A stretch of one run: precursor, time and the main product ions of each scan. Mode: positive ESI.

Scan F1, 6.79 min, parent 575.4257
# dominant, >50%
413.379
# intermediate, 15-50%
96.049,133.106,145.103,157.078,160.127,183.125,184.106,201.163,231.140,245.155,255.208,292.230,295.249,301.291,338.114,365.272,372.248,395.368,397.390,449.282,531.340
# minor, <15%
147.119,207.126,293.177,328.082,333.194,435.303

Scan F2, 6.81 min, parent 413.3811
# dominant, >50%
413.379
# intermediate, 15-50%
203.184,215.176,395.308,395.375,396.373,411.269
# minor, <15%
105.070,147.122,179.144,186.131,187.142,200.155,201.168,213.161,223.177,230.210,233.186,241.198,249.162,257.223,275.264,288.116,288.144,312.293,353.326,394.358,411.368

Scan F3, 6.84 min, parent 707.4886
# dominant, >50%
707.489
# minor, <15%
117.087,134.091,151.084,171.101,177.110,183.102,183.125,184.069,194.095,221.142,227.128,283.262,284.265,291.194,315.279,334.223,413.384,415.241,423.199,431.264,437.224,447.320,451.245,519.330,562.360,704.532,705.413

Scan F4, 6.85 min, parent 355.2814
# dominant, >50%
355.280
# intermediate, 15-50%
263.236,331.305
# minor, <15%
85.048,97.051,97.097,99.061,125.077,131.088,139.115,142.999,151.142,162.135,165.126,179.083,189.163,193.160,217.160,219.211,245.222,251.261,309.116,314.279,332.296,337.281,338.269,339.294,353.300

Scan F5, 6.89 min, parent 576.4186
# dominant, >50%
397.344,576.416
# intermediate, 15-50%
496.420
# minor, <15%
125.094,143.109,165.119,184.210,185.116,189.090,191.169,205.012,209.082,221.147,228.137,235.124,237.179,239.196,249.108,274.144,278.154,283.170,367.275,374.255,398.349,412.283,472.127,479.389,497.417

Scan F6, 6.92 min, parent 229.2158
# dominant, >50%
229.219
# minor, <15%
96.088,111.077,121.099,163.142,173.157

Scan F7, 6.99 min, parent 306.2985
# dominant, >50%
107.069,289.275
# intermediate, 15-50%
131.082,149.099,181.121,194.046,209.112,229.078,267.182,271.243,278.137,290.268
# minor, <15%
304.293

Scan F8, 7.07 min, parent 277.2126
# dominant, >50%
277.209
# minor, <15%
123.113,233.132

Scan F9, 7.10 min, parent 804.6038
# dominant, >50%
804.603
# intermediate, 15-50%
184.070
# minor, <15%
133.084,135.089,177.108,183.107,197.229,221.140,225.107,253.180,261.174,265.162,295.177,308.146,311.215,311.291,337.215,351.233,385.225,387.258,416.164,417.310,653.389,659.387,787.546,788.602,801.522,802.483

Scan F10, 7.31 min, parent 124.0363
# dominant, >50%
124.086
# minor, <15%
123.098,123.118,124.038

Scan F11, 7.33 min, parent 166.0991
# dominant, >50%
166.097
# intermediate, 15-50%
124.087,125.095
# minor, <15%
126.087

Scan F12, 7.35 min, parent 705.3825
# dominant, >50%
705.379
# intermediate, 15-50%
703.435
# minor, <15%
127.081,149.060,157.088,158.090,159.111,211.135,213.166,239.095,335.300,339.252,365.146,389.231,399.230,409.208,459.383,497.382,503.332,529.370,585.434,591.350,651.470,662.929,671.468,685.471,702.418,703.488

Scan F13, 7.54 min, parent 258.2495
# dominant, >50%
258.252
# intermediate, 15-50%
89.059,101.060,103.077,117.093,173.152
# minor, <15%
95.084,97.063,97.104,98.101,113.134,121.873,125.135,127.142,131.105,150.132,205.189,221.225,222.153,225.126,241.099

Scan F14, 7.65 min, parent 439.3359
# dominant, >50%
439.341
# intermediate, 15-50%
93.068,112.085,177.112,183.121,191.181,339.281,437.316
# minor, <15%
99.082,101.060,123.117,141.091,159.072,173.116,193.117,198.130,201.171,211.146,228.203,233.159,239.150,312.286,319.223,340.322,351.318,415.261,423.301,437.234

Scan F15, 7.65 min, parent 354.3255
# dominant, >50%
331.301,354.320
# intermediate, 15-50%
332.304,349.313
# minor, <15%
75.027,97.099,101.040,103.059,115.058,131.081,132.085,159.118,164.115,173.124,225.226,239.233,266.238,275.246,276.276,279.223,281.244,283.238,295.276,313.293,320.300,335.265,335.300,339.284

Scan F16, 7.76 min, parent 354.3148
# dominant, >50%
331.303,354.318
# intermediate, 15-50%
99.060,313.295,314.297,332.304
# minor, <15%
95.015,100.057,101.042,113.079,117.075,126.103,131.093,139.111,149.103,151.155,163.115,175.117,181.127,249.260,251.268,265.250,269.272,287.266,331.257,335.223,337.075,352.292

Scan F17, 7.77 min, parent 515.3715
# dominant, >50%
187.150,189.167,191.178,437.348,515.378
# intermediate, 15-50%
101.066,123.116,147.122,148.121,159.114,167.107,173.134,177.163,189.127,192.195,203.172,233.153,247.168,335.280,377.333,395.327,396.332,423.333,497.381,513.369
# minor, <15%
105.078,232.212,281.167

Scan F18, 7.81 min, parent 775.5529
# dominant, >50%
775.542
# intermediate, 15-50%
270.245,773.499
# minor, <15%
95.087,118.085,178.121,184.068,185.958,193.124,215.098,217.117,223.156,251.141,252.227,279.181,319.145,321.127,336.958,349.239,407.217,419.233,440.370,461.270,469.326,470.966,563.376,571.471,628.509

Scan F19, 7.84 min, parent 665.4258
# dominant, >50%
665.425
# intermediate, 15-50%
663.470
# minor, <15%
95.053,133.087,149.100,151.114,155.103,181.084,184.124,189.132,199.089,209.152,211.097,213.116,253.110,267.165,277.138,283.207,313.190,327.200,353.212,407.333,409.179,461.362,477.309,478.327,483.370,603.497

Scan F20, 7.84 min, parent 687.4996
# dominant, >50%
687.498
# minor, <15%
101.018,134.101,153.093,153.126,155.065,181.115,213.171,215.133,221.135,227.128,235.123,246.140,254.127,263.195,271.118,279.212,283.152,297.204,303.155,309.155,336.990,363.215,363.296,440.354,685.387,685.450,685.478

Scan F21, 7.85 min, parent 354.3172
# dominant, >50%
331.300,354.316
# intermediate, 15-50%
147.085,313.288
# minor, <15%
99.062,105.038,117.072,131.082,139.146,145.104,147.114,154.096,157.105,177.132,189.132,225.201,230.142,240.244,251.271,285.092,303.264,319.301,332.301,333.302,335.301,337.295,349.324,350.316

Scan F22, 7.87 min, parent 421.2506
# dominant, >50%
196.998,421.247
# intermediate, 15-50%
109.061,111.044,125.054,127.116,139.075,151.038,169.081,173.136,178.112,191.137,212.161,218.195,242.159,279.809,285.273,309.124,309.182,310.131,359.341,402.341,405.317,419.361
# minor, <15%
161.134,266.171,299.272,343.308

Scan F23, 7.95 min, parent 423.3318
# dominant, >50%
423.330
# minor, <15%
103.042,125.101,151.078,187.140,207.182,218.206,229.184,231.176,243.211,268.273,304.272,318.205,325.286,331.131,373.432,381.303,385.231,387.743,390.456,421.224

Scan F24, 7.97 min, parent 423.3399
# dominant, >50%
95.088,96.089,143.109,163.146,217.190,269.225,274.166,303.142,341.258,386.161
# intermediate, 15-50%
169.051,349.297,385.234,407.354,421.293,421.328

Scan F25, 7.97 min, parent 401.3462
# dominant, >50%
291.265
# intermediate, 15-50%
133.086
# minor, <15%
97.064,151.093,161.131,169.082,211.095,221.117,255.198,292.263,313.195,381.350,383.330

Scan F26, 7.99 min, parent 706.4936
# dominant, >50%
131.071,133.084,177.114,197.228,221.137,333.192,377.218,703.478,704.462
# intermediate, 15-50%
89.060,97.099,117.090,144.078,243.120,253.295,341.337,349.352,359.211,378.215,385.370,391.189,443.293,503.343,505.341,543.370,704.017,704.511

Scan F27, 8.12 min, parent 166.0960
# dominant, >50%
166.097
# intermediate, 15-50%
124.087

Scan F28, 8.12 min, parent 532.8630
# dominant, >50%
532.859
# intermediate, 15-50%
133.084,177.110
# minor, <15%
85.102,89.063,99.040,117.087,125.104,180.109,183.030,188.096,221.141,232.129,239.242,261.187,275.119,276.167,279.153,283.175,358.275,375.206,377.209,395.230,441.327,499.380,515.398,529.894,530.879

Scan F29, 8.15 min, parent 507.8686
# dominant, >50%
85.107,91.055,95.047,117.091,133.088,134.090,144.078,151.084,177.113,210.117,223.147,225.171,339.285,377.210,419.320,467.348,471.323,491.387,505.361
# intermediate, 15-50%
127.149,165.088,183.107,231.178,288.206,435.219,496.877,505.399,507.870

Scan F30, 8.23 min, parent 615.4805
# dominant, >50%
359.243,455.374,456.378
# intermediate, 15-50%
97.100,199.136,217.140,313.273,314.271,360.247,597.480,598.482,599.468
# minor, <15%
117.091,125.091,153.097,155.105,168.102,190.162,227.174,235.197,261.156,267.192,343.272,361.205,427.341,453.365,457.381,615.483

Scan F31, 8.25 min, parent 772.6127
# dominant, >50%
772.613
# intermediate, 15-50%
413.266,414.264
# minor, <15%
90.064,91.061,98.105,101.099,133.086,142.084,177.106,177.120,196.138,201.154,203.143,265.156,279.172,302.149,321.145,362.779,367.282,415.294,438.455,469.351,472.264,560.428,616.443,711.568,755.575

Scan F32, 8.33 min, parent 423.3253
# dominant, >50%
423.321
# intermediate, 15-50%
421.224
# minor, <15%
187.097,205.116,217.105,297.125,297.271,307.159,322.108,327.283,342.272,351.225,363.283,365.179,377.224,411.276,421.185,421.331

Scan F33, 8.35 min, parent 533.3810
# dominant, >50%
533.381
# minor, <15%
97.048,125.061,129.061,134.068,193.088,199.164,209.120,231.173,243.134,249.119,251.151,257.146,260.153,283.178,284.170,306.823,335.217,347.132,369.190,381.804,419.308,421.243,463.324,493.402,526.671,530.405,531.370

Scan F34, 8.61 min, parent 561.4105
# dominant, >50%
561.411
# intermediate, 15-50%
305.174,559.399
# minor, <15%
95.049,123.036,123.116,153.157,166.089,169.104,207.134,217.193,232.097,237.102,249.090,255.124,259.175,261.195,269.143,277.147,291.159,306.183,390.248,397.318,415.357,446.267,543.348,558.422,559.429

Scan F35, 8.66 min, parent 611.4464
# dominant, >50%
611.448
# minor, <15%
97.066,171.103,172.083,185.080,195.095,204.092,211.102,223.078,233.159,241.156,245.149,293.177,294.173,295.179,311.186,325.173,335.229,341.233,411.319,481.388,577.453,585.401,592.426,595.441,608.374,608.411,609.363

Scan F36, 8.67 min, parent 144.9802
# dominant, >50%
121.966,144.979
# intermediate, 15-50%
104.047
# minor, <15%
85.039,85.058,102.073,103.953,129.029,131.961,133.888

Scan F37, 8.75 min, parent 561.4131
# dominant, >50%
561.411
# minor, <15%
99.083,113.129,124.084,147.099,177.093,180.105,181.117,191.108,237.106,255.151,270.252,275.112,277.102,277.192,279.166,287.204,298.299,313.304,324.293,389.206,391.205,431.308,433.322,486.474,542.397,558.417,559.400

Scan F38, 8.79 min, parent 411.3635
# dominant, >50%
411.362
# minor, <15%
109.099,113.063,147.116,204.182,211.910,221.112,267.264,338.198,393.346,393.382,394.348,409.186,409.204,409.363

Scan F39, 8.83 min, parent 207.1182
# dominant, >50%
148.087,165.113,166.097
# intermediate, 15-50%
124.083,125.070,167.102,192.055

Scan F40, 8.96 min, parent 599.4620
# dominant, >50%
411.363
# intermediate, 15-50%
317.174,412.366
# minor, <15%
183.103,295.191,318.177,413.372

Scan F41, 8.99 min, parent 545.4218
# dominant, >50%
233.114,545.420
# minor, <15%
99.112,153.048,168.080,179.174,191.102,193.086,209.079,234.115,247.210,253.116,261.150,262.256,274.141,287.150,289.137,293.119,314.081,317.164,351.233,355.240,405.324,429.341,524.327,526.419,542.545,543.412

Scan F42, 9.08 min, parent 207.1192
# dominant, >50%
165.113,166.098
# minor, <15%
104.045,146.058,148.089

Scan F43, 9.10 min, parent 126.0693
# dominant, >50%
125.084,126.067
# minor, <15%
125.031,125.579

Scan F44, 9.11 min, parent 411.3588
# dominant, >50%
411.362
# minor, <15%
126.068,163.147,171.113,237.132,254.197,257.191,280.165,295.149,333.198,344.944,349.327,350.129,354.192,384.276,393.345,409.214,409.345

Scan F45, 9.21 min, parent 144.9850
# dominant, >50%
144.983
# intermediate, 15-50%
104.044,121.967,131.962
# minor, <15%
85.040,85.060,103.953

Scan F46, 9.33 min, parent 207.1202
# dominant, >50%
124.089,165.112,166.094
# intermediate, 15-50%
104.044,119.063,148.087,149.074,163.096

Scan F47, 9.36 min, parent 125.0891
# dominant, >50%
125.086
# minor, <15%
83.064,85.047,97.080

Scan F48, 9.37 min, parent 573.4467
# dominant, >50%
233.114,573.448
# minor, <15%
139.069,193.120,197.080,231.135,234.018,261.140,263.160,297.133,307.230,343.159,347.259,353.115,376.335,404.934,412.374,469.256,486.350,505.330,513.245,518.384,533.570,555.540,570.419,570.465,571.440,571.519

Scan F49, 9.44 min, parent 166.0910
# dominant, >50%
124.086
# minor, <15%
85.043,123.068,125.066,125.090,149.088

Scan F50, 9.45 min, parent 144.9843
# dominant, >50%
121.965,144.982
# intermediate, 15-50%
131.959
# minor, <15%
85.042,101.106,103.053,104.048

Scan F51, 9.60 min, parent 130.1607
# dominant, >50%
130.158
# minor, <15%
121.969

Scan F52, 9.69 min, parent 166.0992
# dominant, >50%
166.097
# intermediate, 15-50%
124.086
# minor, <15%
125.069,125.093,148.079

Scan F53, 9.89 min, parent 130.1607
# dominant, >50%
130.158
# minor, <15%
121.965

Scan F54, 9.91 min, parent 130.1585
# dominant, >50%
130.158
# intermediate, 15-50%
130.062

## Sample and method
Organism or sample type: Homo sapiens
Instrument: maXis
Preparation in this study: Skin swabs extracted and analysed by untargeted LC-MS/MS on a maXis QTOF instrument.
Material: skin swab
Clinical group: healthy
Project: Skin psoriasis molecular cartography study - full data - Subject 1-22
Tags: Skin, Psoriasis
MassIVE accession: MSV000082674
